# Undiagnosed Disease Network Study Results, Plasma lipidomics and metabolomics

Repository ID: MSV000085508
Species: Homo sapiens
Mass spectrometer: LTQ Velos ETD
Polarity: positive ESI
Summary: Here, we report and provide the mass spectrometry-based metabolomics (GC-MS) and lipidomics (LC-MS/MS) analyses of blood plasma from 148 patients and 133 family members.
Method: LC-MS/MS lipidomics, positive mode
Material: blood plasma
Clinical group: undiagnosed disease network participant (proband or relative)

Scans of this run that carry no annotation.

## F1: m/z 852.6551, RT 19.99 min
794.6184 100
793.6944 44
669.4910 14
792.5569 11
834.6566 9
796.3102 8
790.7248 7
464.3541 7
816.6746 7
765.4832 6
570.2659 6
776.5333 6
490.4580 5
492.4884 5
822.6473 4
711.6985 4
184.1504 4
753.4635 4
479.3689 4
783.4410 4
489.5428 3
701.6256 3

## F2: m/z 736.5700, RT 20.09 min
184.0728 100
185.0763 25
186.0771 11
124.9994 3

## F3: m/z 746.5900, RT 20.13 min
184.0906 100
703.4847 83
185.0451 22
605.5602 13
186.0966 8
623.5251 6
386.2293 5

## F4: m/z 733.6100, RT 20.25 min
184.0727 100
185.0763 25
186.0771 12

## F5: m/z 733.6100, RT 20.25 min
184.0394 100
185.0488 28
715.6474 19
186.0352 11

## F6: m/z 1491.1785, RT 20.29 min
944.7316 100
943.7275 91
760.6777 82
761.6707 69
731.6899 58
732.6786 44
774.6807 8
775.6833 7

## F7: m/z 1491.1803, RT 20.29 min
943.6858 100
760.6161 81
731.6290 55
774.6497 9
745.6405 3

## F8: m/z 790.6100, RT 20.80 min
184.0729 100
185.0765 39
186.0773 39
187.0808 8

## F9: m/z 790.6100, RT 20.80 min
184.0286 100
185.0399 40
186.0554 39
187.0587 6

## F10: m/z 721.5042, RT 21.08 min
184.0726 100
185.0763 28
186.0771 16

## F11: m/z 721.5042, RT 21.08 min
184.0076 100
185.0060 25
185.9785 16
480.3339 5
479.4172 5
575.6289 4
597.5434 4

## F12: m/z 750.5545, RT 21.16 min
183.9879 100
626.5510 76
625.5422 67
390.2811 61
707.5690 32
364.2816 28
184.9854 19
609.6426 17
732.6389 17
603.5851 12
361.3123 11
706.6098 9
387.2905 8
721.6146 7
608.5358 6
186.0240 6
651.6340 6
627.5493 5
729.1838 5
392.3806 4
604.6080 4
731.5668 3

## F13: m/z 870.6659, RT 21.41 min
184.0727 100
309.2782 90
307.2623 58
490.3635 9
146.9806 8
811.5389 7
540.9905 6
630.7970 5
686.4941 5
256.8238 5
369.2464 5
317.9141 5
592.6210 5
135.9047 5
214.0758 5
187.2413 4
289.1429 4
257.1996 4
184.1584 4

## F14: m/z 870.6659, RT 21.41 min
812.5888 100
811.5309 43
309.2090 23
307.2192 17
490.2988 6
834.6714 4
810.7776 3
184.0643 3

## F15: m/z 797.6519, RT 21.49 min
184.0841 100
755.5583 100
657.5975 18
780.7070 14
675.5353 11
185.0480 9
779.6978 6
738.6438 6
505.2589 4
414.3030 4
739.5942 4

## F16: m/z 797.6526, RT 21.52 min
184.0685 100
737.5699 15
779.6599 15
738.5655 9
185.0290 3

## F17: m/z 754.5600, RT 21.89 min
393.3099 100
392.3064 65
394.3011 56
736.6111 33
362.3166 24
363.2917 16
361.2858 15
735.6355 5
613.5861 4

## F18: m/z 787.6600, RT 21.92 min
184.0331 100
769.7001 17
185.0485 15
186.1400 3
768.7211 3

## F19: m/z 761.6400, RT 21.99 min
184.0635 100
185.0807 28
743.6924 18
186.0684 12

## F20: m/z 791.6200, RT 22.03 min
184.0766 100
185.0573 27
186.0565 14

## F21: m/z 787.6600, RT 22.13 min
184.0261 100
769.6428 24
185.0645 23
186.1299 5

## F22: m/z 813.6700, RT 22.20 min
184.0665 100
185.0457 23
795.6641 17
794.6216 13
186.0922 5

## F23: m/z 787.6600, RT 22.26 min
184.0575 100
185.0531 25
769.7682 22
186.1725 8
768.7606 4

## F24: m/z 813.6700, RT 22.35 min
184.0511 100
795.8583 21
185.0423 19
794.7959 10
186.1420 6
689.6602 6
755.6412 6
628.6318 5
753.7777 4

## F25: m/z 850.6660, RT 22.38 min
184.0007 100
791.5625 22
790.5146 13
667.6288 3

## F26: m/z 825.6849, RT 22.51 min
184.0035 100
766.5602 16
807.6810 15
765.5349 9
185.0090 5

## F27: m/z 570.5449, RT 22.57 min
570.5454 100
272.2845 53
225.1741 26
299.2474 14
254.2726 13
328.3238 9
135.0719 6
496.5262 5
271.3123 5
149.1734 3
123.0943 3
137.0934 3
207.1962 2
121.0826 2
158.1780 2
151.0817 2
172.1899 2

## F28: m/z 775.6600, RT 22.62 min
184.0355 100
184.9853 19
756.7044 15
757.6968 8
186.0180 4

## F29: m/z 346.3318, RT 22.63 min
272.3221 100
254.2965 54
135.1037 22
121.0908 18
271.2341 15
149.1649 11
253.3062 8
95.0936 8
97.1094 8
163.1751 7
111.0903 7
290.3448 6
123.0881 5
139.1575 5
107.1158 5
112.1266 5
136.0858 5
150.1301 4
109.1448 4
96.1100 4
170.1700 4
328.2675 4

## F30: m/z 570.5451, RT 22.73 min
272.2491 100
225.1730 50
299.2540 39
254.2910 24
551.6047 23
328.3709 18
552.5543 11
553.4129 10
135.0665 10
271.3221 10
496.4678 8
149.1180 7
371.2068 5
253.2596 5
207.1440 4
137.1019 4
514.5333 3

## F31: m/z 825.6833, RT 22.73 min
184.0241 100
766.6045 26
807.6919 24
765.6164 11

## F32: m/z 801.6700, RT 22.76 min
184.0604 100
782.7422 17
185.0337 16
783.7458 8

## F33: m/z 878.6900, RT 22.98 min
184.0320 100
185.0221 20
186.0383 6
591.4219 3

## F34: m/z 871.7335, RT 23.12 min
688.4786 100
812.5233 51
813.6287 32
689.4938 19
310.3158 6
309.3432 6
631.5364 5
633.4542 5
825.7935 5
686.7089 4
835.7538 4
852.7346 3
853.9633 3

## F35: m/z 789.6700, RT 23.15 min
184.0580 100
770.7048 19
185.0305 18
771.6975 7

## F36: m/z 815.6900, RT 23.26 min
184.0447 100
797.6941 32
185.0566 31
186.0449 8
806.8569 4

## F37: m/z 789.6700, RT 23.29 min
184.0550 100
185.0675 19
771.7738 15
770.7452 11
186.1823 6

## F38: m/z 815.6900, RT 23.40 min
184.0548 100
797.6669 31
185.0567 26
186.1288 9

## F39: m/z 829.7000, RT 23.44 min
183.9650 100
811.7192 30
184.9955 27
186.0187 8
786.5561 5

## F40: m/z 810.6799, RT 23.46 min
184.0728 100
628.5930 33
627.5854 23
752.5845 19
751.5795 9
146.9814 8
185.0765 6
264.2674 5
626.5839 4

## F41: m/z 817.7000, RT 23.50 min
184.0395 100
185.0778 26
799.7523 14
186.0648 9
774.6010 4

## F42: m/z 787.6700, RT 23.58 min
184.0756 100
769.7004 22

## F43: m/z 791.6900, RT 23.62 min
184.0728 100
667.6181 30
185.0764 24
666.6143 16
186.0772 8
146.9815 3

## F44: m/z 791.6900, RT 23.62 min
184.0691 100
666.6846 80
667.6910 79
185.0571 22
773.7464 9
186.0753 6
772.7583 5

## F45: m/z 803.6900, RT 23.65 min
184.0761 100
784.7327 19
184.9999 18
785.7226 9

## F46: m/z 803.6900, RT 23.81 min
184.0776 100
185.0450 16
784.7477 12
785.7407 10
186.0250 3

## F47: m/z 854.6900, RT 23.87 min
184.0348 100
794.5634 15
795.6026 13
184.9851 10

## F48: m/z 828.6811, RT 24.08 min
184.0147 100
768.6169 12
769.6432 7

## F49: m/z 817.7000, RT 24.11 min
184.0815 100
185.0345 22
799.7206 19
798.7400 13
186.0398 5

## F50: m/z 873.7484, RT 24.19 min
635.4761 100
837.7291 77
855.6387 53
690.4694 51
814.6501 50
838.8163 40
309.2302 37
310.2242 31
856.4800 28
689.2255 24
815.5850 23
839.7522 19
828.4467 17
672.7317 16
864.3759 16
782.7579 15
599.4537 11
576.2774 11
849.5062 10
813.7094 10
634.5041 10
614.6694 9

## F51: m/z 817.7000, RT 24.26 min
184.0453 100
799.6721 33
185.0499 26
186.0387 9

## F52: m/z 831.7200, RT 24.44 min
184.0611 100
813.7662 33
185.0161 24
186.0693 7
812.8599 4

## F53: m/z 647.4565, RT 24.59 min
647.4572 100
441.2914 13
347.1768 5
591.3955 3
442.2944 3
385.2287 2
403.2391 1
592.3990 1
147.1166 1
189.1636 1
291.1140 1
348.1797 1

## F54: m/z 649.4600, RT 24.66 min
442.2991 100
441.3171 46
592.4236 36
443.2533 28
593.3927 17
386.2361 9
385.2515 7
348.2636 6
347.1320 4
591.3990 3

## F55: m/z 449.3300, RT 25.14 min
290.1584 100
142.0622 76
291.1863 68
431.1916 56
309.1273 33
308.2061 31
289.2824 30
393.0171 23
99.0999 22
143.0606 16
293.0702 13
413.0325 13
389.0197 12
361.2218 11
337.2387 10
86.1153 9
432.3074 9
367.0229 9
372.8434 8
224.9561 8
433.0596 8
407.3087 8

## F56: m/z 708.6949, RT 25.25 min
650.6039 100
690.7155 71
632.5439 69
691.5920 28
663.4272 14
648.3178 11
673.6064 8
689.6183 7
411.3420 6
649.2270 5
651.5101 5
634.4328 4
672.7238 4

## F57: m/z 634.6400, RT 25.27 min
265.2715 100
264.2683 76
266.2738 26
283.2820 23
282.2788 19
616.6348 11
253.2719 11
252.2682 10
284.2847 7
634.6434 6
368.3883 5
369.3910 4
254.2753 3

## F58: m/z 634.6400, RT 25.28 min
616.6667 100
265.2839 45
615.7282 37
264.3185 37
266.2678 17
604.6668 14
603.6655 7
283.2924 5
282.2796 5
369.4028 4
614.8835 3

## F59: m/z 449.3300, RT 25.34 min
149.0231 100
289.0456 70
307.0596 56
232.9835 55
150.0265 55
293.0034 33
288.0424 33
306.0522 29
372.9326 29
151.0278 25
412.2655 21
219.2592 21
231.9826 21
445.2117 19
347.7060 18
299.7166 18
391.0821 17

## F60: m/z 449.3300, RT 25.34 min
290.1099 100
141.1642 83
291.1729 74
142.1247 63
431.3508 47
309.1320 47
289.1251 46
393.1153 27
143.1542 22
389.0755 21
391.0479 15
100.1232 13
308.1509 13
432.1474 11
390.0826 9
413.4203 9
307.1672 9
394.1599 9
149.0164 9
392.0473 8
337.2231 8
440.5029 7

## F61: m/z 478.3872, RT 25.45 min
167.9932 100
379.4118 34
380.4131 7
251.9261 7
460.2289 6
282.6889 5
139.9695 5
109.1016 5
340.9000 5
163.1192 5
356.9849 5
349.7251 5
218.8844 4
135.9192 4

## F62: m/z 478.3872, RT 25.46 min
460.3130 100
461.3292 46
420.3860 18
418.1190 18
419.2580 16
433.4331 14
446.1533 12
167.9876 11
447.3376 10
421.1532 8
448.8894 8
397.2215 7
396.0639 7
469.8251 6
361.2187 5
407.2109 5
279.2588 5
379.4333 5
393.9024 4
440.8917 4
401.8297 4
362.7423 4

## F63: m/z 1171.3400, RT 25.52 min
1153.9541 100
919.5880 38
1152.8845 38
1111.1224 28
1095.5869 22
1111.7949 19
1155.6700 15
1031.1147 13
1086.6968 13
1113.5363 12
1049.8378 11
914.9174 10
902.3633 8
886.5975 7
837.6864 7
1115.1736 7
889.2095 7
930.6148 7
993.6707 7
1104.9393 7
883.8613 7
1066.3163 7
